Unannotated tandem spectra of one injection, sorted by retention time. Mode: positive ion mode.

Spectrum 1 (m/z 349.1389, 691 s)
143.0724|13 144.0806|100 154.0646|17 156.0802|9 171.0911|13 181.0750|19 217.0939|20 227.1143|9
245.0874|10 273.1228|45

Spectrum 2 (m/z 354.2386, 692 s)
70.0666|75 86.0972|16 98.0591|8 144.1020|89 167.1521|5 183.1502|30 211.1430|22 241.1519|100
336.1203|7 354.2376|19

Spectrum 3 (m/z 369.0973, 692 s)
165.0698|25 194.0741|65 234.0709|25 237.0929|64 265.0869|100 279.1203|30 281.1283|41 297.1155|40
308.0633|25 323.0951|56

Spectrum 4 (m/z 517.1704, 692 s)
245.0434|25 263.0649|36 263.0974|20 291.0603|35 308.0562|22 323.0842|23 351.0919|100 455.1583|27
499.1257|32 499.2578|21

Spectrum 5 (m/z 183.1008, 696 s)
55.9380|22 56.9443|100 65.0431|11 77.0380|28 80.9753|12 97.9672|18 100.9349|14 105.0321|14
128.0607|36 168.0622|54

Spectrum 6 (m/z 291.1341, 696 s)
70.0673|58 98.0613|100 126.0570|29 200.0970|6 245.1145|4 245.1282|6

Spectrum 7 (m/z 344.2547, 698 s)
55.0586|9 72.0827|62 86.0980|72 132.1007|5 178.0724|10 185.1650|100 213.1607|34 224.0819|5
245.1881|27

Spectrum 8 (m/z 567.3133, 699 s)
86.0986|22 129.0653|11 185.1624|9 212.1007|10 240.0992|39 325.1828|47 353.1802|100 424.2627|25
452.2495|74 567.3103|24

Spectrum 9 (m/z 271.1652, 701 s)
70.0682|100 112.0791|34 140.0029|18 140.0740|18 141.0563|26 167.0636|20 168.0646|43 195.1001|33
196.0607|28 223.0385|30

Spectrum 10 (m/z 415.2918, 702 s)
86.0971|92 154.0551|10 184.0775|11 189.1195|44 199.1802|100 216.1041|14 227.1763|45 256.0761|14
397.2054|8 398.1763|11

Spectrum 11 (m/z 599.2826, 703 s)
70.0665|17 217.1321|100 240.0957|22 245.1281|53 263.1428|14 337.1494|34 360.1920|65 456.2179|48
484.2173|75 599.2756|55

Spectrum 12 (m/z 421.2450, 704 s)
72.0828|100 120.0802|69 157.0994|59 166.0879|46 211.1392|52 256.1656|44 393.1752|47 403.1363|71
403.1825|48 421.2513|89

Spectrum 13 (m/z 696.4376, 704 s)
73.0706|14 131.0681|20 147.0992|40 203.1235|13 367.2344|41 434.1744|21 536.2976|16 678.2654|13
679.3853|40 679.4200|100

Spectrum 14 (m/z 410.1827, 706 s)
137.0566|40 149.0644|28 161.0598|80 203.0694|53 285.1111|83 309.1133|29 325.1006|23 327.1243|100
345.1335|31 410.1834|43

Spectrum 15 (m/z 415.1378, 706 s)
86.0961|16 203.1356|6 213.1596|7 222.1223|4 256.0703|6 299.0939|9 320.1762|5 369.2076|6
397.1640|7 415.1385|100

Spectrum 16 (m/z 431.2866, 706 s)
86.0983|100 173.1302|91 183.1087|38 201.1245|74 231.1693|52 296.1962|27 314.2112|18 318.2058|13
413.1436|18 413.2916|20

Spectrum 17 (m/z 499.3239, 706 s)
86.0960|8 144.1087|5 175.1156|6 182.0533|7 184.1345|5 259.0929|5 271.1751|4 325.2041|6
352.0857|4 499.3219|100

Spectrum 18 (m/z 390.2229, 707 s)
98.0986|11 144.1005|100 180.0602|8 185.1262|11 219.1341|27 231.1354|24 259.1335|36 261.0855|10
355.1323|15 357.0689|18

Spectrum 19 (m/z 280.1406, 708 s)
135.0306|25 149.0222|74 150.0278|77 152.0574|32 164.0541|33 176.0522|20 201.0519|27 227.1225|21
234.1381|100 262.0754|19

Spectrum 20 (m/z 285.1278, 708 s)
130.0672|8 158.1155|6 167.0571|9 195.0881|5 205.0770|33 206.0830|100 207.0883|78 223.1015|12
225.1018|20 267.1116|15

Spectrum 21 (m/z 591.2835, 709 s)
166.0530|59 166.0634|39 167.0498|39 225.1276|46 426.2526|63 476.2441|100 517.1971|46 555.1140|48
573.2411|43 573.2675|55

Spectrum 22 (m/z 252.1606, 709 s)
55.0186|4 69.0723|6 73.0316|3 96.0464|3 122.0595|25 123.0666|23 138.0897|67 164.0724|16
209.0770|4 252.1579|100

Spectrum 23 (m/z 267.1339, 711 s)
69.0721|11 70.0671|72 96.0799|11 98.0584|10 124.1114|12 142.1248|34 155.0817|100 193.1358|45
221.1213|9 249.0973|11

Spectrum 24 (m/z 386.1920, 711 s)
70.0650|13 72.0833|29 84.0462|38 86.0992|12 146.1234|15 163.1108|10 195.0760|16 241.0830|13
270.1881|11 386.1923|100

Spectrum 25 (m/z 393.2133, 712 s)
86.0977|100 120.0796|55 163.1136|16 166.0835|30 219.0928|14 228.1272|29 245.0843|23 262.1241|20
375.1627|29 393.2131|31

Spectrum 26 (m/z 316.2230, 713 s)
72.0827|100 91.0592|24 128.0731|34 143.1181|94 146.1185|58 161.0661|21 171.1230|22 196.1017|28
298.1157|71 298.1523|28

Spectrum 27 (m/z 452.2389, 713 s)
70.0652|25 86.0986|24 100.0759|48 146.0802|100 241.1560|71 242.1462|23 242.1665|25 259.1646|67
287.1569|48 434.1968|30

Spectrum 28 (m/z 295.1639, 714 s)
70.0676|4 103.0556|4 154.0793|9 161.0964|3 168.0811|3 182.0789|23 196.0930|30 207.0394|4
230.0347|4 295.1621|100

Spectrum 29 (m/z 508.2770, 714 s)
72.0839|73 159.1159|68 166.0845|40 169.0959|36 187.1118|43 223.1111|91 268.1682|54 322.1703|100
343.1905|39 490.2378|100

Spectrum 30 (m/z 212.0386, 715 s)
96.0015|73 123.0096|49 149.9947|57 151.0084|97 153.9925|33 166.9996|51 179.0055|100 196.0068|55
196.0934|68 212.0419|45

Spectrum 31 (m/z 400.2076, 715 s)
70.0677|74 86.0997|88 116.0695|63 121.0562|41 128.0685|34 253.1557|67 354.2032|26 382.1109|55
382.1633|27 382.2130|100

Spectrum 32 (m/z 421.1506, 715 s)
120.0781|51 153.0531|100 167.0320|93 178.0810|46 219.0675|81 219.0943|51 306.1540|40 375.1537|45
403.1329|46 403.1734|58

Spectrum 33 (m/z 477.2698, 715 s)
70.0667|23 120.0844|10 203.0854|14 217.1424|12 263.1393|100 364.1944|16 459.1757|15 459.2166|13
459.2426|23 477.2755|28

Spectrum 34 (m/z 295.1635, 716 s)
110.0692|8 117.0619|10 152.1055|10 154.0820|14 154.0882|11 182.0791|89 196.0933|13 222.1181|13
277.1028|8 295.1601|100

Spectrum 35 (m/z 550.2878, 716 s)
70.0678|17 72.0853|6 144.0969|10 181.0505|6 189.0897|6 263.1377|100 335.0641|11 362.2016|6
367.0929|10 550.2812|48

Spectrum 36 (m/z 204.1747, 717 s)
144.0784|9 156.0776|7 158.0957|6 161.1216|10 172.1098|59 173.1185|20 174.1243|12 188.1408|100
189.1474|27 204.1730|72

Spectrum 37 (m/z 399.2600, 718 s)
70.0665|15 84.0408|11 86.0980|100 116.0711|34 171.1089|23 177.0579|15 229.1550|34 284.1970|17
284.2050|12 353.2154|36

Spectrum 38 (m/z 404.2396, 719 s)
86.0991|6 88.0423|6 144.1019|100 200.1286|21 227.1315|5 233.1498|23 245.1463|40 273.1436|22
360.1445|6 386.1897|9

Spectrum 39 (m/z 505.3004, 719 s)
70.0669|28 120.0781|9 162.0978|8 183.1565|6 199.1748|6 249.0910|6 279.1327|100 340.1973|6
392.2118|17 487.1967|8

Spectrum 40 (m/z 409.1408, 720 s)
86.0971|10 136.0725|8 244.1293|12 249.0966|7 261.0971|17 262.1094|8 334.0845|10 351.0929|16
391.1917|8 409.1415|100

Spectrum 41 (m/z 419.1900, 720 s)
116.0725|100 120.0825|59 149.0227|100 161.1019|33 166.0840|80 197.0826|36 197.0930|58 244.0933|64
401.2377|52 419.1919|42

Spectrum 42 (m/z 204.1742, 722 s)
143.0710|7 144.0838|6 156.0763|6 161.1197|7 172.1116|47 173.1155|10 174.1270|20 188.1419|100
189.1501|24 204.1725|55

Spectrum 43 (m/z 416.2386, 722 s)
69.0719|17 86.0978|100 128.1055|13 148.0588|31 168.0978|14 186.1092|22 203.1410|18 214.0992|16
261.1478|50 398.1956|16

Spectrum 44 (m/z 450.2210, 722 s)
295.1092|3 295.1277|4 305.1329|4 307.1591|13 307.1871|4 353.1676|10 392.1807|15 406.1887|4
432.2065|10 450.2207|100

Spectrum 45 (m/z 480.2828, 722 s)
86.0959|12 110.0725|13 156.0778|40 184.1286|12 212.1320|9 269.1555|9 269.1696|19 305.0934|7
462.2517|18 480.2757|100

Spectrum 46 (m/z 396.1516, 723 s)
86.1028|7 138.0511|5 226.0753|5 237.1210|5 253.1532|5 263.1814|5 299.0972|40 378.1985|6
378.2122|4 396.1523|100

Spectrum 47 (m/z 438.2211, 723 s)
132.0609|6 144.1015|22 196.0990|5 233.1288|6 245.1526|9 263.1705|5 263.1832|9 309.1819|16
420.2051|14 438.2225|100

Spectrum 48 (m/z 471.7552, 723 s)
72.0838|39 110.0740|35 169.0989|50 186.1296|20 214.1174|100 251.1620|21 301.1239|24 356.1948|65
398.2028|23 442.2108|38

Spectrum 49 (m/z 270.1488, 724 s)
168.0806|45 184.1108|39 184.1273|11 207.1523|15 208.0959|15 210.0955|30 224.1243|16 240.0980|14
252.1386|100 253.1523|9

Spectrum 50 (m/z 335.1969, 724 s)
70.0673|83 99.0470|42 103.0560|26 120.0797|81 124.0741|55 142.0829|27 166.0869|91 317.1758|34
317.1911|77 335.1931|100

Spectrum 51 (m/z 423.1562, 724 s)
275.1125|10 289.1336|14 347.1342|5 359.1543|6 364.1421|6 365.1160|12 377.1494|13 405.1408|8
405.1623|7 423.1580|100

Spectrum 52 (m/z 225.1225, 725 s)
77.0410|7 118.9963|19 133.0089|20 137.0626|18 137.0764|15 164.9607|7 166.9852|12 179.1227|15
192.9968|70 209.0269|100

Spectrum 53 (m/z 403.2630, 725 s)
69.0740|6 72.0835|6 98.0985|9 144.1023|100 145.1053|50 243.1682|18 244.1748|20 272.1598|6
272.1734|13 339.0710|7

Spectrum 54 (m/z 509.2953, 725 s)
98.0583|17 143.1200|16 144.1019|88 212.1032|19 241.1552|100 269.1455|22 279.1469|30 338.2152|57
491.2462|20 491.2657|20

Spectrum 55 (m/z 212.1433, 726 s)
70.0645|6 78.0378|9 117.0567|5 127.0533|9 128.0670|17 138.0945|8 148.0737|4 154.0715|6
156.0788|100 166.1214|23

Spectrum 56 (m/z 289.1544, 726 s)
128.0491|12 130.0644|100 132.0447|29 132.0812|13 144.1054|8 158.0602|98 160.0763|18 187.0944|10
243.1509|57 289.1503|85

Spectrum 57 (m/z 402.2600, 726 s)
69.0715|6 72.0822|6 98.0968|7 144.1012|100 243.1687|32 271.1621|11

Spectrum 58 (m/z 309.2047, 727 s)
79.0583|13 89.0370|17 105.0690|15 145.0238|58 149.0644|13 167.0644|14 177.0569|100 192.1124|52
197.1147|15 291.1909|49

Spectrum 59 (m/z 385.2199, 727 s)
197.1245|10 197.1357|8 198.1295|9 210.0967|9 211.0848|8 271.1692|21 303.0470|10 303.0625|8
367.1339|7 385.2229|100

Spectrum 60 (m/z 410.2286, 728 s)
137.0571|35 161.0600|90 203.0737|57 221.0805|29 285.1133|100 297.1139|34 327.1212|95 339.1274|27
345.1232|42 410.2231|89

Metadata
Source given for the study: vinegar
Mass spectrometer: Agilent 5977B,  TripleTOF5600
Material: commercial vinegar
Dataset: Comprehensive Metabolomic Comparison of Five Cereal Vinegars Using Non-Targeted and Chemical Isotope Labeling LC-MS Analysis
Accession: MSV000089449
